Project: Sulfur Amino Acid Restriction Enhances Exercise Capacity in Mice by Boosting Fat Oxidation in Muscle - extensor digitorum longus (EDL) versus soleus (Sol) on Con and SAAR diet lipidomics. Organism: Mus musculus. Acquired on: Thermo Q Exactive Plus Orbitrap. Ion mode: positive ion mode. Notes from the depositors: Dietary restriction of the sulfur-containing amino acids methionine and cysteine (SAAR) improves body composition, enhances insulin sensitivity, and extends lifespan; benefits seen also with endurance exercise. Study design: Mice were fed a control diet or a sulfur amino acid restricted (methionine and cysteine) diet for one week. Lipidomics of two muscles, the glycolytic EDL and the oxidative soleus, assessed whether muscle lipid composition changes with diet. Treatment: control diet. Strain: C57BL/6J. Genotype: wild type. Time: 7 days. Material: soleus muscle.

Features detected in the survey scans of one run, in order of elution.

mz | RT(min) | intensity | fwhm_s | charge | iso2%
515.412 | 15.62 | 6.4e5 | 7 | - | -
814.533 | 15.62 | 6.0e5 | 8 | - | -
876.646 | 15.62 | 5.6e5 | 6 | - | -
809.587 | 15.62 | 5.3e5 | 22 | - | -
784.584 | 15.62 | 5.1e5 | 15 | - | -
893.696 | 15.62 | 4.0e5 | 21 | - | -
825.682 | 15.62 | 3.3e5 | 7 | - | -
808.562 | 15.64 | 2.4e6 | 19 | - | -
694.493 | 15.64 | 9.9e5 | 19 | - | -
801.532 | 15.64 | 9.5e5 | 18 | 1 | -
790.552 | 15.64 | 7.3e5 | 21 | 1 | -
798.570 | 15.64 | 5.5e5 | 7 | - | -
789.531 | 15.64 | 5.5e5 | 21 | 1 | -
850.608 | 15.64 | 5.2e5 | 21 | - | -
837.597 | 15.64 | 5.2e5 | 8 | - | -
679.909 | 15.64 | 4.8e5 | 7 | - | -
786.519 | 15.64 | 4.1e5 | 10 | - | -
763.895 | 15.64 | 4.1e5 | 6 | - | -
661.819 | 15.64 | 4.1e5 | 13 | - | -
750.900 | 15.64 | 3.9e5 | 6 | - | -
793.608 | 15.66 | 1.4e6 | 25 | - | -
795.551 | 15.66 | 9.4e5 | 18 | - | -
772.619 | 15.66 | 9.3e5 | 10 | 1 | -
738.522 | 15.66 | 7.2e5 | 19 | - | -
819.693 | 15.66 | 5.3e5 | 10 | - | -
842.565 | 15.66 | 5.1e5 | 6 | - | -
662.903 | 15.69 | 2.7e6 | 7 | 1 | 13
307.108 | 15.69 | 2.5e6 | 11 | - | -
707.604 | 15.69 | 2.3e6 | 10 | 1 | -
790.572 | 15.69 | 1.8e6 | 17 | 1 | -
800.536 | 15.69 | 9.5e5 | 19 | - | -
665.096 | 15.69 | 4.9e5 | 7 | - | -
711.519 | 15.69 | 4.2e5 | 15 | - | -
499.260 | 15.71 | 3.1e6 | 11 | 1 | -
555.322 | 15.71 | 3.1e6 | 10 | 1 | -
774.635 | 15.71 | 3.0e6 | 11 | 1 | -
443.197 | 15.71 | 1.9e6 | 11 | 1 | -
363.171 | 15.71 | 1.8e6 | 13 | 1 | -
611.384 | 15.71 | 1.4e6 | 10 | - | -
387.134 | 15.71 | 1.3e6 | 14 | - | -
754.542 | 15.71 | 1.2e6 | 18 | - | -
718.610 | 15.71 | 9.8e5 | 8 | - | -
751.213 | 15.71 | 7.0e5 | 18 | 1 | -
681.045 | 15.71 | 6.0e5 | 10 | - | -
852.645 | 15.71 | 5.5e5 | 14 | - | -
497.236 | 15.71 | 3.5e5 | 7 | - | -
809.648 | 15.73 | 3.2e6 | 11 | 1 | -
792.603 | 15.73 | 2.7e6 | 18 | - | -
823.581 | 15.73 | 1.3e6 | 21 | 1 | -
846.598 | 15.73 | 9.7e5 | 11 | 1 | -
496.238 | 15.73 | 7.4e5 | 14 | - | -
667.446 | 15.73 | 7.2e5 | 10 | 1 | -
794.583 | 15.73 | 5.4e5 | 14 | - | -
765.251 | 15.73 | 4.7e5 | 15 | - | -
788.374 | 15.73 | 3.6e5 | 4 | - | -
662.914 | 15.76 | 2.8e6 | 8 | 1 | -
778.551 | 15.76 | 1.8e6 | 15 | 1 | -
311.103 | 15.76 | 7.1e5 | 11 | - | -
920.723 | 15.76 | 5.2e5 | 19 | - | -
609.379 | 15.76 | 4.8e5 | 11 | - | -
679.917 | 15.76 | 4.5e5 | 10 | - | -
796.562 | 15.78 | 2.3e6 | 19 | 1 | -
809.566 | 15.78 | 1.6e6 | 19 | 1 | -
549.487 | 15.78 | 7.9e5 | 18 | 1 | -
701.409 | 15.78 | 7.0e5 | 17 | - | -
749.906 | 15.78 | 6.8e5 | 13 | - | -
739.573 | 15.78 | 5.7e5 | 8 | - | -
633.401 | 15.78 | 5.5e5 | 15 | 1 | -
612.388 | 15.78 | 3.6e5 | 13 | - | -
763.903 | 15.78 | 3.6e5 | 10 | - | -
695.499 | 15.78 | 3.6e5 | 25 | - | -
864.625 | 15.78 | 3.0e5 | 13 | - | -
822.577 | 15.80 | 2.0e6 | 22 | - | -
794.546 | 15.80 | 1.4e6 | 18 | - | -
804.568 | 15.80 | 1.3e6 | 18 | 1 | -
749.536 | 15.80 | 1.0e6 | 19 | - | -
892.692 | 15.80 | 6.8e5 | 11 | - | -
264.268 | 15.80 | 4.6e5 | 10 | - | -
776.642 | 15.80 | 4.6e5 | 8 | - | -
818.582 | 15.80 | 3.9e5 | 17 | - | -
775.515 | 15.80 | 3.3e5 | 11 | - | -
782.649 | 15.83 | 1.7e6 | 11 | 1 | -
841.650 | 15.83 | 1.2e6 | 22 | 1 | -
836.592 | 15.83 | 8.0e5 | 18 | - | -
812.946 | 15.83 | 5.0e5 | 10 | - | -
787.515 | 15.83 | 4.7e5 | 21 | 1 | -
806.619 | 15.83 | 4.4e5 | 18 | - | -
921.727 | 15.83 | 4.3e5 | 21 | - | -
824.650 | 15.85 | 7.8e5 | 25 | 1 | -
822.597 | 15.85 | 6.0e5 | 21 | 1 | -
523.435 | 15.85 | 5.5e5 | 10 | 1 | -
454.367 | 15.85 | 4.4e5 | 10 | - | -
744.625 | 15.85 | 3.8e5 | 10 | - | -
282.278 | 15.87 | 9.4e5 | 13 | - | -
310.310 | 15.87 | 7.7e5 | 13 | - | -
665.593 | 15.87 | 7.6e5 | 29 | - | -
739.524 | 15.87 | 4.2e5 | 8 | - | -
823.643 | 15.87 | 3.7e5 | 11 | - | -
732.555 | 15.87 | 3.7e5 | 10 | - | -
777.559 | 15.87 | 3.6e5 | 20 | - | -
826.675 | 15.90 | 1.9e6 | 14 | 1 | 14
311.257 | 15.90 | 6.7e5 | 17 | - | -
964.779 | 15.90 | 5.9e5 | 17 | - | -
580.565 | 15.90 | 5.8e5 | 10 | 1 | -
787.604 | 15.90 | 5.5e5 | 35 | - | -
808.665 | 15.90 | 3.5e5 | 14 | - | -
792.588 | 15.90 | 3.2e5 | 15 | - | -
918.738 | 15.92 | 6.7e5 | 11 | 1 | -
963.905 | 15.92 | 5.9e5 | 240 | 1 | -
771.636 | 15.92 | 3.4e5 | 7 | - | -
539.445 | 15.92 | 3.0e5 | 10 | - | -
828.648 | 15.94 | 2.6e6 | 11 | 1 | 17
337.273 | 15.94 | 2.4e6 | 18 | 1 | -
624.519 | 15.94 | 1.4e6 | 10 | 1 | -
593.513 | 15.94 | 1.3e6 | 10 | 1 | -
652.671 | 15.94 | 9.9e5 | 11 | 1 | -
866.662 | 15.94 | 9.7e5 | 15 | 1 | -
944.754 | 15.94 | 9.1e5 | 17 | 1 | -
844.643 | 15.94 | 7.7e5 | 11 | 1 | -
666.686 | 15.94 | 6.3e5 | 11 | - | -
794.614 | 15.94 | 6.0e5 | 15 | - | -
666.597 | 15.94 | 5.1e5 | 17 | - | -
587.548 | 15.94 | 3.7e5 | 10 | - | -
568.565 | 15.94 | 3.6e5 | 11 | - | -
664.670 | 15.94 | 3.6e5 | 10 | - | -
631.469 | 15.94 | 3.5e5 | 7 | - | -
759.571 | 15.94 | 3.5e5 | 81 | - | -
692.618 | 15.97 | 1.0e6 | 11 | 1 | -
838.628 | 15.97 | 9.2e5 | 13 | 1 | -
848.649 | 15.97 | 8.8e5 | 10 | 1 | -
638.571 | 15.97 | 7.8e5 | 6 | - | -
802.571 | 15.97 | 7.6e5 | 10 | 1 | -
430.375 | 15.97 | 6.6e5 | 24 | - | -
732.590 | 15.97 | 4.8e5 | 8 | 1 | -
702.319 | 15.97 | 3.7e5 | 21 | - | -
480.513 | 15.99 | 1.1e6 | 10 | 1 | -
710.592 | 15.99 | 1.1e6 | 27 | 1 | -
493.497 | 15.99 | 5.0e5 | 20 | - | -
811.666 | 15.99 | 4.3e5 | 8 | - | -
510.524 | 15.99 | 3.3e5 | 24 | - | -
694.706 | 15.99 | 3.2e5 | 7 | - | -
782.605 | 16.01 | 1.6e6 | 8 | 1 | 16
748.585 | 16.01 | 1.4e6 | 10 | 1 | -
689.510 | 16.01 | 1.1e6 | 8 | 1 | -
677.468 | 16.01 | 9.7e5 | 10 | 1 | -
465.264 | 16.01 | 8.3e5 | 17 | 1 | -
515.338 | 16.04 | 1.2e6 | 15 | 1 | -
806.647 | 16.04 | 1.0e6 | 10 | 1 | -
833.709 | 16.04 | 9.5e5 | 11 | 1 | -
839.698 | 16.04 | 9.1e5 | 10 | 1 | -
507.440 | 16.04 | 7.8e5 | 8 | 1 | -
874.668 | 16.04 | 7.1e5 | 10 | 1 | -
644.597 | 16.04 | 3.4e5 | 11 | - | -
934.734 | 16.04 | 3.1e5 | 29 | - | -
734.571 | 16.06 | 1.2e6 | 10 | 1 | -
826.570 | 16.06 | 9.5e5 | 11 | 1 | -
598.540 | 16.06 | 8.9e5 | 11 | 1 | -
762.623 | 16.06 | 6.1e5 | 13 | 1 | -
766.654 | 16.06 | 5.8e5 | 7 | 1 | -
734.737 | 16.06 | 5.5e5 | 11 | 1 | -
339.289 | 16.08 | 2.1e6 | 10 | 1 | -
842.662 | 16.08 | 1.9e6 | 20 | 1 | -
619.529 | 16.08 | 1.8e6 | 11 | 1 | 10
718.633 | 16.08 | 8.3e5 | 10 | 1 | -
664.586 | 16.08 | 7.9e5 | 11 | - | -
920.753 | 16.08 | 6.0e5 | 25 | 1 | -
665.510 | 16.08 | 5.0e5 | 10 | 1 | -
479.481 | 16.08 | 4.5e5 | 17 | - | -
649.660 | 16.11 | 2.4e6 | 13 | 1 | 11
650.535 | 16.11 | 2.2e6 | 15 | 1 | 10
601.519 | 16.11 | 1.9e6 | 11 | 1 | -
832.662 | 16.11 | 1.3e6 | 15 | 1 | 13
736.765 | 16.11 | 6.4e5 | 13 | 1 | -
501.430 | 16.11 | 6.3e5 | 10 | - | -
792.670 | 16.11 | 5.8e5 | 13 | 1 | -
699.602 | 16.11 | 5.1e5 | 128 | - | -
445.367 | 16.11 | 4.5e5 | 27 | - | -
688.633 | 16.11 | 3.4e5 | 162 | - | -
824.615 | 16.11 | 3.0e5 | 14 | - | -
774.600 | 16.13 | 2.9e6 | 11 | 1 | 11
564.498 | 16.13 | 3.9e5 | 8 | - | -
502.433 | 16.13 | 3.6e5 | 7 | - | -
429.372 | 16.15 | 2.0e6 | 24 | - | -
756.589 | 16.15 | 1.6e6 | 11 | 1 | -
830.605 | 16.15 | 1.1e6 | 10 | 1 | -
523.435 | 16.15 | 7.6e5 | 8 | 1 | -
744.680 | 16.15 | 3.6e5 | 46 | - | -
664.696 | 16.18 | 1.6e6 | 10 | 1 | -
939.848 | 16.18 | 1.6e6 | 13 | 1 | 22
947.910 | 16.18 | 1.1e6 | 11 | 1 | 21
259.169 | 16.18 | 6.3e5 | 10 | - | -
647.669 | 16.18 | 4.8e5 | 10 | 1 | -
628.493 | 16.18 | 3.8e5 | 8 | - | -
637.623 | 16.18 | 3.7e5 | 77 | 1 | -
836.656 | 16.20 | 9.6e5 | 10 | 1 | -
796.665 | 16.20 | 8.3e5 | 13 | 1 | -
702.648 | 16.20 | 6.1e5 | 20 | - | -
710.571 | 16.20 | 5.5e5 | 11 | 1 | -
758.606 | 16.20 | 5.4e5 | 10 | 1 | -
742.619 | 16.20 | 3.5e5 | 11 | - | -
